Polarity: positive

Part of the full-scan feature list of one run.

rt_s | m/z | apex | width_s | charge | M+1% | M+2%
13 | 125.987 | 1.3e5 | 18 | - | - | -
16 | 203.223 | 5.0e5 | 2 | 1 | 9 | -
16 | 265.146 | 5.2e4 | 2 | 1 | 10 | 38
16 | 129.138 | 1.1e5 | 3 | 1 | 8 | -
16 | 112.111 | 6.7e4 | 3 | 1 | 6 | -
18 | 146.164 | 4.6e4 | 2 | 1 | 8 | -
18 | 215.224 | 2.9e4 | 2 | 1 | 14 | -
18 | 257.979 | 2.8e4 | 2 | - | - | -
18 | 110.008 | 2.3e5 | 2 | - | - | -
18 | 128.019 | 1.6e5 | 2 | - | - | -
18 | 123.040 | 4.5e4 | 2 | 1 | 16 | 13
18 | 223.990 | 4.2e4 | 2 | - | - | -
18 | 260.010 | 2.9e4 | 2 | - | - | -
18 | 198.940 | 2.8e4 | 2 | - | - | -
18 | 111.009 | 2.7e4 | 2 | - | - | -
18 | 112.005 | 2.7e4 | 2 | - | - | -
19 | 239.966 | 2.9e4 | 2 | 1 | 19 | -
19 | 130.085 | 2.4e5 | 1 | 1 | 5 | -
19 | 147.112 | 6.0e4 | 1 | 1 | 7 | -
19 | 84.080 | 2.7e4 | 1 | - | - | -
19 | 288.923 | 4.4e4 | 2 | - | - | -
19 | 389.024 | 3.8e4 | 1 | - | - | -
19 | 427.155 | 3.2e4 | 1 | - | - | -
20 | 191.077 | 2.3e5 | 1 | 1 | 5 | -
20 | 207.051 | 1.8e5 | 2 | - | - | -
20 | 343.029 | 1.6e5 | 1 | 1 | 6 | 5
20 | 327.055 | 9.9e4 | 1 | - | - | -
20 | 223.026 | 7.2e4 | 2 | - | - | -
20 | 359.003 | 6.4e4 | 2 | - | - | -
20 | 546.994 | 6.0e4 | 1 | - | - | -
20 | 304.896 | 3.8e4 | 1 | - | - | -
20 | 236.070 | 3.6e4 | 3 | - | - | -
20 | 531.020 | 3.0e4 | 1 | - | - | -
20 | 479.006 | 2.8e4 | 1 | - | - | -
20 | 443.130 | 2.6e4 | 1 | - | - | -
20 | 242.926 | 1.8e5 | 1 | - | - | -
20 | 258.900 | 1.6e5 | 2 | - | - | -
20 | 462.866 | 1.4e5 | 1 | - | - | -
20 | 446.894 | 1.3e5 | 1 | 1 | 5 | 6
20 | 122.924 | 1.0e5 | 1 | - | - | -
20 | 394.878 | 1.0e5 | 1 | 1 | 4 | 11
20 | 378.904 | 9.2e4 | 1 | - | - | -
20 | 478.841 | 7.9e4 | 1 | - | - | -
20 | 158.963 | 6.4e4 | 2 | - | - | -
20 | 598.843 | 5.8e4 | 1 | - | - | -
20 | 530.854 | 5.7e4 | 1 | - | - | -
20 | 514.880 | 4.7e4 | 1 | - | - | -
20 | 190.913 | 4.5e4 | 1 | - | - | -
20 | 430.917 | 4.5e4 | 1 | - | - | -
20 | 410.852 | 4.4e4 | 1 | - | - | -
20 | 582.868 | 4.3e4 | 1 | - | - | -
20 | 562.969 | 4.3e4 | 2 | - | - | -
20 | 666.831 | 3.9e4 | 1 | - | - | -
20 | 734.821 | 3.9e4 | 1 | 1 | 10 | -
20 | 200.040 | 3.8e4 | 2 | - | - | -
20 | 546.832 | 3.5e4 | 1 | - | - | -
20 | 362.929 | 3.2e4 | 1 | - | - | -
20 | 614.816 | 3.2e4 | 1 | - | - | -
20 | 718.846 | 2.9e4 | 1 | - | - | -
20 | 750.793 | 2.8e4 | 1 | - | - | -
20 | 206.886 | 2.6e4 | 1 | - | - | -
20 | 106.949 | 2.5e4 | 1 | - | - | -
20 | 818.781 | 2.4e4 | 1 | - | - | -
20 | 326.889 | 2.4e4 | 1 | - | - | -
20 | 235.059 | 1.7e5 | 1 | - | - | -
20 | 219.083 | 8.8e4 | 2 | - | - | -
20 | 251.032 | 5.1e4 | 2 | - | - | -
20 | 371.035 | 2.3e4 | 1 | - | - | -
21 | 165.986 | 2.4e4 | 1 | - | - | -
21 | 201.933 | 2.4e4 | 1 | - | - | -
21 | 175.119 | 1.1e6 | 2 | 1 | 6 | -
21 | 203.054 | 3.7e5 | 1 | 1 | 5 | 2
21 | 156.076 | 5.5e4 | 1 | - | - | -
21 | 169.985 | 4.7e4 | 2 | - | - | -
21 | 206.056 | 4.1e4 | 1 | - | - | -
21 | 110.070 | 3.9e4 | 1 | - | - | -
21 | 158.092 | 3.4e4 | 1 | - | - | -
22 | 104.106 | 8.9e5 | 2 | 1 | 4 | -
22 | 184.074 | 3.3e5 | 1 | 1 | 4 | 1
22 | 130.050 | 1.7e5 | 1 | 1 | 5 | -
22 | 137.071 | 4.2e4 | 2 | - | - | -
22 | 241.032 | 2.7e4 | 2 | - | - | -
22 | 258.110 | 2.5e4 | 1 | - | - | -
22 | 162.113 | 6.5e5 | 2 | 1 | 5 | -
22 | 219.047 | 1.6e5 | 2 | 1 | 5 | -
22 | 148.060 | 7.4e4 | 1 | 1 | 5 | -
22 | 283.020 | 7.2e4 | 2 | - | - | -
22 | 381.082 | 6.7e4 | 2 | 1 | 14 | 7
22 | 118.086 | 2.8e5 | 2 | 1 | 4 | -
22 | 365.107 | 1.8e5 | 2 | 1 | 8 | -
22 | 98.983 | 1.1e5 | 2 | - | - | -
22 | 112.999 | 5.4e4 | 2 | - | - | -
23 | 132.077 | 1.5e6 | 2 | 1 | 3 | -
23 | 203.151 | 7.7e5 | 2 | 1 | 7 | -
23 | 527.164 | 4.9e5 | 2 | 1 | 12 | 3
23 | 287.246 | 2.7e5 | 1 | 1 | 12 | 1
23 | 543.139 | 1.3e5 | 2 | 1 | 13 | 8
23 | 90.053 | 6.7e4 | 2 | 1 | 3 | -
23 | 146.117 | 5.3e4 | 1 | - | - | -
23 | 116.071 | 1.3e5 | 2 | 1 | 5 | -
23 | 689.220 | 2.0e5 | 2 | 1 | 19 | 5
23 | 134.117 | 6.6e4 | 2 | 1 | 7 | -
23 | 705.194 | 5.4e4 | 2 | 1 | 21 | 11
24 | 160.133 | 7.9e4 | 1 | 1 | 7 | -
24 | 188.127 | 2.6e4 | 1 | 1 | 21 | -
24 | 204.125 | 1.0e6 | 2 | 1 | 7 | 1
27 | 177.957 | 6.7e4 | 9 | - | - | -
31 | 84.959 | 9.9e5 | 1 | - | - | -
31 | 186.924 | 2.1e5 | 1 | - | - | -
31 | 298.045 | 1.1e5 | 1 | - | - | -
31 | 316.055 | 3.7e4 | 2 | - | - | -
31 | 88.952 | 2.8e4 | 1 | - | - | -
31 | 141.000 | 2.4e4 | 1 | - | - | -
33 | 113.034 | 9.0e4 | 2 | - | - | -
33 | 266.073 | 2.9e4 | 1 | - | - | -
33 | 515.145 | 2.4e4 | 2 | 1 | 15 | -
33 | 110.009 | 3.9e4 | 7 | - | - | -
33 | 124.038 | 2.3e4 | 2 | - | - | -
34 | 219.017 | 1.8e5 | 2 | 1 | 5 | -
34 | 174.992 | 1.5e5 | 3 | 1 | 4 | -
34 | 169.034 | 1.1e5 | 2 | - | - | -
34 | 237.027 | 4.5e4 | 2 | - | - | -
34 | 201.007 | 4.4e4 | 2 | 1 | 6 | -
34 | 152.001 | 3.3e4 | 3 | 1 | 6 | -
34 | 170.012 | 3.1e4 | 3 | 1 | 5 | -
34 | 110.974 | 2.9e4 | 3 | - | - | -
34 | 113.962 | 2.7e4 | 34 | 1 | 9 | 4
34 | 128.986 | 2.4e4 | 2 | - | - | -
34 | 188.021 | 2.8e4 | 3 | - | - | -
34 | 204.123 | 7.3e5 | 2 | 1 | 7 | -
34 | 346.996 | 2.4e4 | 3 | 1 | 11 | -
35 | 123.056 | 6.7e5 | 2 | 1 | 4 | -
35 | 133.031 | 1.5e5 | 2 | 1 | 5 | 4
35 | 150.059 | 6.3e4 | 2 | 1 | 6 | -
35 | 265.023 | 3.0e4 | 5 | - | - | -
36 | 159.027 | 2.4e5 | 3 | 1 | 5 | -
36 | 193.003 | 2.6e4 | 3 | - | - | -
36 | 137.047 | 3.0e6 | 3 | 1 | 8 | -
36 | 220.999 | 1.5e5 | 3 | 1 | 6 | -
36 | 119.035 | 7.6e4 | 3 | - | - | -
36 | 137.318 | 6.4e4 | 2 | - | - | -
36 | 110.034 | 2.6e4 | 2 | - | - | -
42 | 153.041 | 2.5e5 | 3 | 1 | 5 | -
42 | 348.069 | 2.5e4 | 4 | - | - | -
43 | 248.149 | 4.1e4 | 6 | - | - | -
45 | 141.958 | 2.6e4 | 77 | - | - | -
47 | 202.180 | 1.1e5 | 5 | 1 | 10 | -
52 | 267.059 | 3.2e4 | 3 | 1 | 12 | -
52 | 136.076 | 3.1e5 | 4 | - | - | -
52 | 165.054 | 2.5e5 | 4 | 1 | 7 | -
52 | 182.081 | 2.2e5 | 4 | 1 | 7 | -
52 | 147.044 | 8.6e4 | 4 | 1 | 8 | 1
52 | 91.054 | 3.1e4 | 4 | 1 | 7 | -
53 | 123.044 | 1.3e5 | 4 | 1 | 6 | -
53 | 119.048 | 1.1e5 | 4 | 1 | 7 | -
53 | 266.033 | 3.5e4 | 4 | - | - | -
53 | 95.049 | 3.3e4 | 4 | 1 | 6 | -
55 | 189.007 | 6.2e4 | 3 | 1 | 6 | -
56 | 247.048 | 2.4e4 | 3 | - | - | -
58 | 248.149 | 3.3e4 | 7 | - | - | -
59 | 176.037 | 4.0e4 | 4 | 1 | 7 | -
61 | 132.102 | 7.3e4 | 3 | 1 | 7 | -
61 | 86.096 | 4.0e4 | 3 | - | - | -
61 | 216.053 | 6.2e4 | 4 | 1 | 7 | -
61 | 214.919 | 1.1e6 | 1 | - | - | -
61 | 84.959 | 9.8e5 | 1 | - | - | -
61 | 186.924 | 2.2e5 | 2 | - | - | -
61 | 344.879 | 1.9e5 | 2 | - | - | -
61 | 238.886 | 1.1e5 | 2 | - | - | -
61 | 241.979 | 3.5e4 | 3 | - | - | -
61 | 88.952 | 2.7e4 | 1 | - | - | -
76 | 268.103 | 7.3e4 | 4 | 1 | 11 | -
77 | 136.061 | 2.4e4 | 5 | - | - | -
89 | 152.056 | 2.5e4 | 5 | 1 | 7 | -
90 | 291.070 | 1.5e5 | 6 | 1 | 10 | 1
90 | 137.045 | 1.3e5 | 6 | 1 | 5 | -
90 | 307.045 | 6.1e4 | 6 | 1 | 9 | 7
91 | 214.919 | 1.0e6 | 1 | 1 | 4 | -
91 | 84.959 | 9.6e5 | 1 | 1 | 1 | -
91 | 238.886 | 1.0e5 | 2 | - | - | -
91 | 279.095 | 6.0e4 | 2 | - | - | -
91 | 316.054 | 3.4e4 | 2 | 1 | 15 | -
91 | 362.890 | 2.8e4 | 2 | - | - | -
91 | 88.952 | 2.7e4 | 1 | - | - | -
92 | 214.089 | 6.9e4 | 203 | 1 | 11 | -
95 | 236.070 | 3.2e4 | 48 | - | - | -
97 | 110.008 | 2.9e4 | 77 | - | - | -
100 | 158.027 | 2.8e4 | 144 | - | - | -
101 | 173.078 | 8.8e4 | 5 | 1 | 6 | 1
104 | 143.995 | 1.3e5 | 52 | - | - | -
104 | 128.019 | 2.3e4 | 58 | - | - | -
107 | 188.066 | 4.0e4 | 3 | 1 | 8 | -
114 | 120.082 | 3.0e6 | 3 | 1 | 9 | -
114 | 166.086 | 5.4e5 | 3 | 1 | 8 | 1
114 | 250.038 | 5.6e4 | 3 | - | - | -
114 | 369.110 | 3.3e4 | 2 | 1 | 18 | -
115 | 103.055 | 4.9e5 | 2 | 1 | 6 | -
115 | 95.049 | 5.6e4 | 3 | 1 | 5 | -
115 | 118.064 | 5.0e4 | 2 | - | - | -
115 | 120.336 | 4.8e4 | 2 | - | - | -
115 | 149.058 | 3.4e4 | 3 | 1 | 11 | -
115 | 102.046 | 2.4e4 | 2 | - | - | -
116 | 320.096 | 7.9e4 | 2 | 1 | 11 | -
116 | 367.148 | 5.3e4 | 2 | 1 | 15 | -
121 | 214.919 | 1.1e6 | 1 | 1 | 4 | -
121 | 84.959 | 9.3e5 | 1 | - | - | -
121 | 398.198 | 4.5e4 | 2 | - | - | -
121 | 241.980 | 4.0e4 | 2 | - | - | -
121 | 316.053 | 2.7e4 | 1 | 1 | 9 | -
121 | 88.952 | 2.5e4 | 1 | - | - | -
126 | 172.073 | 7.5e5 | 2 | 1 | 4 | -
126 | 128.046 | 1.6e5 | 2 | - | - | -
126 | 230.141 | 7.7e4 | 3 | 1 | 11 | -
126 | 173.073 | 3.8e4 | 3 | 1 | 9 | -
127 | 217.104 | 7.0e5 | 2 | 1 | 7 | 1
129 | 347.851 | 3.5e4 | 2 | 3 | 47 | -
133 | 417.244 | 9.6e4 | 2 | 1 | 17 | 2
133 | 233.155 | 2.6e4 | 2 | - | - | -
134 | 365.213 | 9.3e4 | 2 | 2 | 32 | -
134 | 302.195 | 3.6e4 | 2 | 1 | 13 | -
136 | 125.987 | 1.8e5 | 117 | - | - | -
138 | 142.976 | 2.8e4 | 25 | - | - | -
138 | 261.130 | 1.1e5 | 2 | 1 | 9 | -
140 | 243.184 | 3.9e4 | 2 | 2 | 23 | -
140 | 188.071 | 1.6e6 | 2 | 1 | 9 | 1
140 | 146.060 | 2.4e5 | 2 | 1 | 7 | -
140 | 118.064 | 1.2e5 | 2 | 1 | 7 | -
140 | 144.081 | 1.1e5 | 1 | 1 | 9 | -
140 | 205.097 | 6.2e4 | 2 | 1 | 12 | -
140 | 170.060 | 4.4e4 | 2 | 1 | 11 | -
140 | 159.091 | 3.2e4 | 2 | - | - | -
140 | 188.318 | 2.9e4 | 2 | - | - | -
140 | 117.056 | 2.7e4 | 2 | - | - | -
140 | 132.080 | 2.6e4 | 2 | 1 | 12 | -
140 | 115.053 | 2.3e4 | 2 | - | - | -
142 | 708.359 | 3.9e4 | 2 | 2 | 46 | -
142 | 566.893 | 3.4e4 | 2 | - | - | -
142 | 567.091 | 2.6e4 | 3 | - | - | -
142 | 708.106 | 2.5e4 | 2 | 2 | 132 | -
142 | 566.689 | 2.5e4 | 2 | 1 | 10 | -
143 | 143.997 | 7.2e4 | 40 | - | - | -
145 | 442.557 | 8.9e4 | 2 | 3 | 71 | -
146 | 305.155 | 7.6e4 | 2 | 1 | 11 | -
149 | 477.561 | 2.9e4 | 2 | 3 | 78 | -
150 | 174.021 | 2.3e4 | 3 | 1 | 7 | -
150 | 520.243 | 2.6e4 | 3 | 3 | 78 | -
151 | 214.919 | 1.0e6 | 1 | 1 | 4 | -
151 | 84.960 | 8.8e5 | 1 | - | - | -
151 | 344.878 | 1.8e5 | 2 | - | - | -
151 | 213.985 | 4.6e4 | 1 | - | - | -
151 | 88.953 | 2.6e4 | 2 | - | - | -
152 | 510.585 | 4.2e5 | 2 | 3 | 77 | -
152 | 523.234 | 4.8e4 | 2 | 3 | 73 | -
152 | 765.366 | 4.6e4 | 2 | 2 | 82 | -
152 | 392.927 | 3.3e4 | 2 | - | - | -
152 | 392.681 | 3.9e4 | 2 | - | - | -
153 | 396.877 | 9.2e4 | 3 | 3 | 56 | -
153 | 396.871 | 6.4e4 | 3 | 3 | 80 | -
153 | 349.184 | 7.2e4 | 2 | 1 | 13 | 2
153 | 327.201 | 3.0e4 | 2 | 1 | 16 | -
154 | 547.760 | 4.7e4 | 2 | 2 | 54 | -
156 | 246.170 | 2.5e4 | 3 | 1 | 12 | -
156 | 828.091 | 1.1e5 | 2 | 1 | 4 | -
156 | 709.795 | 1.0e5 | 2 | 1 | 6 | -
156 | 827.926 | 7.1e4 | 2 | 3 | 138 | -
156 | 709.652 | 3.5e4 | 2 | 1 | 43 | -
156 | 827.751 | 2.4e4 | 3 | - | - | -
156 | 709.937 | 1.4e5 | 2 | - | - | -
156 | 710.078 | 1.4e5 | 2 | - | - | -
156 | 710.220 | 1.0e5 | 2 | - | - | -
156 | 828.421 | 6.8e4 | 2 | - | - | -
156 | 710.363 | 6.2e4 | 2 | - | - | -
156 | 621.324 | 3.7e4 | 2 | - | - | -
156 | 621.449 | 3.3e4 | 2 | - | - | -
156 | 710.508 | 3.2e4 | 2 | - | - | -
156 | 621.573 | 3.0e4 | 2 | - | - | -
156 | 621.195 | 2.7e4 | 2 | 2 | 68 | -
157 | 652.805 | 4.7e4 | 2 | 2 | 63 | -
157 | 621.318 | 3.2e4 | 2 | - | - | -
157 | 316.212 | 3.1e5 | 2 | 1 | 13 | 1
160 | 393.208 | 5.5e4 | 2 | 1 | 14 | 3
160 | 388.254 | 3.6e4 | 2 | 1 | 15 | -
160 | 350.114 | 5.1e4 | 3 | 1 | 17 | 5
161 | 543.615 | 3.8e4 | 2 | 3 | 89 | -
162 | 777.878 | 2.8e4 | 2 | 2 | 53 | -
162 | 778.129 | 2.3e4 | 2 | - | - | -
162 | 758.773 | 4.5e4 | 2 | 1 | 13 | -
162 | 759.173 | 4.4e4 | 2 | - | - | -
162 | 759.373 | 2.7e4 | 2 | - | - | -
162 | 758.975 | 5.3e4 | 2 | 1 | 5 | -
162 | 948.460 | 2.4e4 | 2 | 1 | 10 | -
165 | 437.235 | 5.1e4 | 2 | 1 | 15 | -
165 | 432.279 | 5.1e4 | 2 | 1 | 15 | -
166 | 599.389 | 2.5e4 | 2 | 1 | 33 | 6
166 | 263.138 | 3.3e4 | 2 | 1 | 15 | -
167 | 397.227 | 4.5e4 | 2 | 1 | 11 | -
167 | 248.223 | 2.5e4 | 2 | - | - | -
170 | 97.991 | 4.7e4 | 120 | - | - | -
170 | 476.305 | 5.1e4 | 2 | 1 | 18 | 4
170 | 481.261 | 3.9e4 | 2 | 1 | 18 | -
171 | 235.181 | 2.5e5 | 2 | 1 | 13 | -
172 | 565.604 | 2.6e5 | 2 | 3 | 89 | -
172 | 434.194 | 3.1e4 | 2 | - | - | -
172 | 578.252 | 2.5e4 | 2 | 3 | 83 | -
172 | 433.944 | 3.2e4 | 2 | 1 | 15 | -
173 | 520.803 | 1.6e5 | 2 | 2 | 48 | -
173 | 516.312 | 4.2e4 | 2 | 1 | 21 | -
175 | 520.332 | 4.1e4 | 2 | - | - | -
175 | 525.286 | 3.0e4 | 2 | 1 | 19 | -
178 | 564.359 | 3.1e4 | 2 | 1 | 23 | -
179 | 459.231 | 6.3e4 | 2 | 2 | 51 | -
179 | 459.481 | 6.1e4 | 2 | - | - | -
179 | 611.969 | 2.4e4 | 2 | 3 | 104 | -
180 | 265.223 | 2.7e4 | 3 | 2 | 36 | -
181 | 783.355 | 2.6e4 | 2 | 2 | 116 | -
181 | 214.919 | 1.0e6 | 1 | 1 | 4 | -
181 | 84.960 | 8.9e5 | 1 | - | - | -
181 | 186.924 | 1.9e5 | 2 | - | - | -
181 | 344.879 | 1.9e5 | 2 | - | - | -
181 | 232.929 | 9.9e4 | 1 | - | - | -
181 | 88.952 | 2.4e4 | 2 | - | - | -
184 | 551.695 | 5.8e4 | 2 | - | - | -
184 | 551.897 | 4.2e4 | 2 | - | - | -
184 | 551.493 | 3.5e4 | 2 | 1 | 10 | -
184 | 689.366 | 3.0e4 | 2 | 1 | 9 | -
184 | 552.099 | 2.4e4 | 2 | - | - | -
187 | 470.761 | 8.8e4 | 2 | 2 | 49 | -
189 | 260.185 | 3.8e4 | 2 | 1 | 12 | -
189 | 239.088 | 3.7e4 | 3 | - | - | -
190 | 182.191 | 5.4e4 | 2 | 1 | 12 | -
191 | 241.105 | 4.1e4 | 2 | - | - | -
192 | 286.227 | 7.0e4 | 2 | 2 | 35 | -
193 | 430.242 | 2.4e4 | 2 | 1 | 20 | -
196 | 695.964 | 2.3e4 | 2 | - | - | -
196 | 259.203 | 2.4e4 | 3 | 1 | 18 | -
196 | 567.294 | 4.1e4 | 2 | 2 | 55 | -
198 | 299.108 | 3.0e4 | 2 | 1 | 11 | -
200 | 846.064 | 5.8e4 | 5 | - | - | -
200 | 769.431 | 5.4e4 | 3 | - | - | -
200 | 846.169 | 4.9e4 | 4 | - | - | -
200 | 651.055 | 3.2e4 | 4 | - | - | -
200 | 185.114 | 2.6e4 | 2 | 1 | 8 | -
200 | 705.141 | 7.2e4 | 3 | - | - | -
200 | 705.309 | 5.9e4 | 3 | - | - | -
200 | 705.476 | 3.1e4 | 3 | - | - | -
200 | 939.740 | 2.4e4 | 3 | 3 | 114 | -
200 | 939.852 | 2.9e4 | 4 | - | - | -
200 | 939.966 | 2.7e4 | 3 | - | - | -
201 | 769.249 | 7.6e4 | 3 | - | - | -
201 | 240.150 | 2.3e4 | 2 | - | - | -
201 | 940.179 | 2.3e4 | 6 | - | - | -
211 | 214.919 | 9.5e5 | 1 | 1 | 4 | -
211 | 84.960 | 8.4e5 | 1 | - | - | -
211 | 344.879 | 1.8e5 | 1 | - | - | -
211 | 232.929 | 8.9e4 | 1 | - | - | -
211 | 241.981 | 3.0e4 | 3 | - | - | -
213 | 218.212 | 8.7e4 | 2 | 1 | 11 | -
213 | 171.148 | 2.3e4 | 2 | - | - | -
213 | 712.050 | 4.0e4 | 2 | 3 | 110 | -
217 | 607.552 | 4.6e4 | 2 | 2 | 38 | -
217 | 607.302 | 3.1e4 | 3 | 2 | 107 | -
217 | 233.080 | 9.4e4 | 2 | 1 | 10 | -
218 | 646.576 | 1.4e5 | 2 | 2 | 40 | -
218 | 646.323 | 9.2e4 | 2 | 2 | 124 | -
218 | 861.423 | 3.3e4 | 2 | 3 | 155 | -
228 | 385.147 | 3.4e4 | 2 | 1 | 14 | -
238 | 688.505 | 5.9e4 | 2 | - | - | -
238 | 841.562 | 3.7e4 | 4 | - | - | -
238 | 797.112 | 8.1e4 | 4 | - | - | -
238 | 721.432 | 5.9e4 | 5 | - | - | -
238 | 797.268 | 5.4e4 | 3 | - | - | -
238 | 757.457 | 5.3e4 | 6 | - | - | -
238 | 946.314 | 3.9e4 | 3 | - | - | -
238 | 760.582 | 2.3e4 | 25 | 1 | 44 | -
238 | 757.309 | 7.5e4 | 3 | - | - | -
238 | 841.392 | 6.7e4 | 5 | - | - | -
238 | 841.511 | 4.9e4 | 3 | - | - | -
238 | 891.004 | 2.9e4 | 6 | - | - | -
238 | 721.575 | 2.5e4 | 4 | - | - | -
241 | 214.919 | 9.6e5 | 1 | - | - | -
241 | 84.960 | 9.1e5 | 1 | - | - | -
241 | 232.930 | 9.1e4 | 1 | - | - | -
241 | 836.236 | 2.7e4 | 4 | - | - | -
242 | 836.129 | 3.5e4 | 3 | - | - | -
244 | 366.139 | 2.3e4 | 16 | - | - | -
253 | 471.183 | 7.2e4 | 2 | 1 | 18 | -
256 | 246.244 | 1.1e5 | 2 | - | - | -
257 | 435.167 | 1.1e5 | 3 | 1 | 16 | 46
257 | 187.125 | 5.0e4 | 3 | 1 | 11 | -
259 | 261.110 | 3.0e4 | 3 | - | - | -
264 | 261.110 | 9.1e4 | 3 | 1 | 13 | -
265 | 379.123 | 1.1e5 | 2 | 1 | 14 | -
271 | 214.919 | 9.4e5 | 1 | - | - | -
271 | 84.959 | 8.6e5 | 1 | - | - | -
271 | 344.879 | 1.7e5 | 1 | - | - | -
271 | 232.930 | 8.9e4 | 1 | - | - | -
279 | 158.154 | 1.2e5 | 3 | 1 | 8 | -
283 | 225.195 | 3.5e4 | 3 | - | - | -
289 | 143.996 | 2.6e4 | 107 | - | - | -
291 | 309.130 | 3.3e4 | 3 | 1 | 12 | -
